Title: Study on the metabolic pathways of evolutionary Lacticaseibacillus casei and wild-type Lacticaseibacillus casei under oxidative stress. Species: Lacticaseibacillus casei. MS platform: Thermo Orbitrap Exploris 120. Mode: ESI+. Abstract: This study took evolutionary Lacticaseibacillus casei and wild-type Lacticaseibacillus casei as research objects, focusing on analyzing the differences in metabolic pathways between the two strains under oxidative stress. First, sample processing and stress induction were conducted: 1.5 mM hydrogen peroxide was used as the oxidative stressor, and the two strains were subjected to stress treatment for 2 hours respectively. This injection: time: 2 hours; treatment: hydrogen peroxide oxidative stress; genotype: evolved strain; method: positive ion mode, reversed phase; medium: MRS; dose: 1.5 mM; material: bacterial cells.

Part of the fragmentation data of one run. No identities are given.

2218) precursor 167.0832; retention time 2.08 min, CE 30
121.0842=100
120.0807=27
132.0524=4

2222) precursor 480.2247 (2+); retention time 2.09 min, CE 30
588.2977=100
299.1715=64
129.1022=59
101.0709=58
129.0660=54
173.0556=40
294.6524=32
414.1969=30
244.0923=25
589.2985=20
570.2864=19
186.1230=19
418.2299=16
155.0816=15

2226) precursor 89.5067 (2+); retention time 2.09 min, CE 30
77.9988=100
87.0041=67
113.9637=52
42.0339=16
82.9966=12
44.0495=11
68.9935=9
131.9741=9
78.5003=4

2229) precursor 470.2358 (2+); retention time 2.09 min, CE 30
625.3046=100
147.0764=48
765.4022=36
455.2369=32
361.6819=28
427.2420=26
626.3053=25
313.1567=19
793.3940=17
597.3087=17
171.0766=13
214.1295=13
169.0980=12
485.2352=12

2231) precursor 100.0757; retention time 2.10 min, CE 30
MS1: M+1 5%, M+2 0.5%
100.0757=100
100.0393=1

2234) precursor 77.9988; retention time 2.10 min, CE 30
77.9989=100
46.7260=49

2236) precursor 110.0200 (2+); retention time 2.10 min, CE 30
77.9987=100
87.0040=82
89.5067=40
113.9636=34
98.5119=26
131.9742=9
68.9934=7
78.5003=5
87.5054=5
88.0042=4

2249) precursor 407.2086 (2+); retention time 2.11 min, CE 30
414.2354=100
542.2939=80
133.0606=54
512.2096=42
173.0554=34
187.1071=31
244.1296=31
652.3035=29
244.1658=26
543.2951=18
609.2597=16
87.0552=15
86.0967=12
641.3640=12

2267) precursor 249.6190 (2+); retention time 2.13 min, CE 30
86.0964=100
195.0866=35
72.0809=16
263.1506=16
88.0757=16
178.0605=15
132.1018=13
110.0712=13
329.1908=12
143.1177=11
70.0651=11
145.0608=11
70.0288=9
217.6113=9

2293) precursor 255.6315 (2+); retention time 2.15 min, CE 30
70.0651=100
116.0706=78
251.1498=36
86.0966=29
127.0385=27
234.1249=25
85.0284=24
69.0334=21
166.0612=21
110.0712=21
329.1607=18
120.0810=14
175.0969=13
230.1381=12

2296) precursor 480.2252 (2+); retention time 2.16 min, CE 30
588.2990=100
101.0709=65
299.1710=54
129.1022=53
129.0659=46
173.0555=42
294.6530=34
589.3011=29
414.1981=28
244.0931=24
145.0606=21
186.1237=18
199.0713=16
418.2296=15

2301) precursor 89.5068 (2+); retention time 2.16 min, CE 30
77.9988=100
87.0040=90
113.9636=59
42.0338=17
82.9965=15
68.9935=10
44.0495=9
131.9744=7
89.5067=6
87.5059=4

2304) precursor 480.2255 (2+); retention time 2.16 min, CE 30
588.2985=100
101.0709=72
129.1023=62
299.1715=61
129.0658=46
173.0554=42
589.3020=37
294.6526=29
414.1975=28
244.0929=24
145.0608=19
186.1237=17
570.2902=15
295.1541=15

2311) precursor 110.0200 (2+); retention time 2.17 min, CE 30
77.9987=100
87.0040=79
89.5067=42
113.9636=35
98.5120=26
131.9742=9
68.9934=8
78.5002=5

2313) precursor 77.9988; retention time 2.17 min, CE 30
77.9989=100
46.2292=62
43.7227=61

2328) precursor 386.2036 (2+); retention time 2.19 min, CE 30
101.0709=100
169.1332=60
643.3368=32
372.2254=32
212.1031=30
129.0654=29
84.0804=29
283.1772=28
301.1872=26
129.1021=23
244.1654=22
528.3123=22
197.1279=21
86.0966=17

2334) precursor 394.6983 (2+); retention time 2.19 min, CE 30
309.6460=100
86.0600=89
143.1178=89
505.2362=79
618.2852=66
86.0964=39
129.1026=32
310.1486=31
84.0808=26
448.2143=23
619.2893=18
245.1239=14
171.1131=10
506.2390=10

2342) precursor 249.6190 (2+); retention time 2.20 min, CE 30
86.0964=100
195.0863=34
88.0754=20
263.1508=16
70.0651=16
178.0612=14
145.0611=14
72.0808=11
167.0927=11
110.0713=11
132.1020=11
75.0553=10
367.1360=9
217.6100=9

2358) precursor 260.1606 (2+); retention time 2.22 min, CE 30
86.0964=100
157.1335=96
129.1023=57
242.1500=35
197.1288=29
84.0808=29
185.1285=23
147.0765=15
243.1339=14
102.0546=14
130.1055=13
147.1126=10
120.0801=9
173.0917=9

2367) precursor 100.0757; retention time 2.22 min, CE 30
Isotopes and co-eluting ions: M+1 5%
100.0756=100
100.0393=1

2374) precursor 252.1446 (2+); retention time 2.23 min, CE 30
86.0964=100
129.1021=38
84.0808=20
132.1017=15
142.0499=11
186.1232=8
110.0710=7
187.0719=7
72.0806=6
213.6206=6
372.1860=5
69.0698=5
235.1190=5
70.0653=5

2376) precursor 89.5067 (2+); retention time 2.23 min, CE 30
77.9988=100
87.0040=75
113.9636=58
42.0339=18
82.9965=13
44.0495=10
68.9934=8
131.9740=8
89.5067=6
78.5005=5
98.5123=4
87.5052=4

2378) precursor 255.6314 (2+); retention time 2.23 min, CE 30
70.0651=100
116.0705=94
251.1504=45
69.0335=36
127.0388=34
86.0963=34
234.1233=32
110.0712=30
329.1588=28
85.0283=27
175.0968=24
166.0616=22
206.0926=21
230.1389=15

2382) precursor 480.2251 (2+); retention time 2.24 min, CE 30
588.2983=100
299.1713=54
101.0709=51
129.0658=51
129.1023=47
173.0553=40
414.1993=26
294.6533=24
589.3032=24
244.0931=20
186.1234=19
570.2873=17
418.2277=16
145.0611=13

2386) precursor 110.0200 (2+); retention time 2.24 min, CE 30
77.9987=100
87.0040=78
89.5067=42
113.9636=36
98.5119=25
131.9741=9
68.9934=8
78.5002=5
87.5053=4

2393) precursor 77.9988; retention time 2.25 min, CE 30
77.9987=100
72.9371=48
45.0576=37
44.4861=36
53.7366=35
45.8659=33

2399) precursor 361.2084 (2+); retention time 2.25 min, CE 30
86.0964=100
242.1501=25
131.1179=23
230.1134=20
625.3428=20
554.3041=19
141.1021=18
225.1229=13
231.0970=12
248.1248=8
169.0965=8
129.1021=7
213.0871=6
208.0973=5

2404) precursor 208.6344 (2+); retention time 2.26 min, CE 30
86.0964=100
181.0970=47
70.0652=42
162.0908=39
211.1185=39
143.1176=19
246.1556=19
129.1024=17
345.2245=16
101.0712=16
228.1458=16
132.1016=14
102.0549=13
257.1717=13

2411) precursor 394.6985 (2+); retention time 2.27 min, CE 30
309.6458=100
86.0600=90
143.1179=89
505.2363=72
618.2844=65
86.0964=37
310.1471=28
448.2150=17
619.2850=16
506.2408=14
143.0813=13
245.1246=12
171.1126=10
171.0761=9

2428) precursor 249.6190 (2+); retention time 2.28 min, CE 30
86.0963=100
195.0862=22
263.1502=18
70.0651=18
110.0714=14
88.0756=13
132.1018=11
310.1139=10
338.1079=10
178.0606=10
217.6119=9
69.0700=9
367.1363=9
88.0394=9
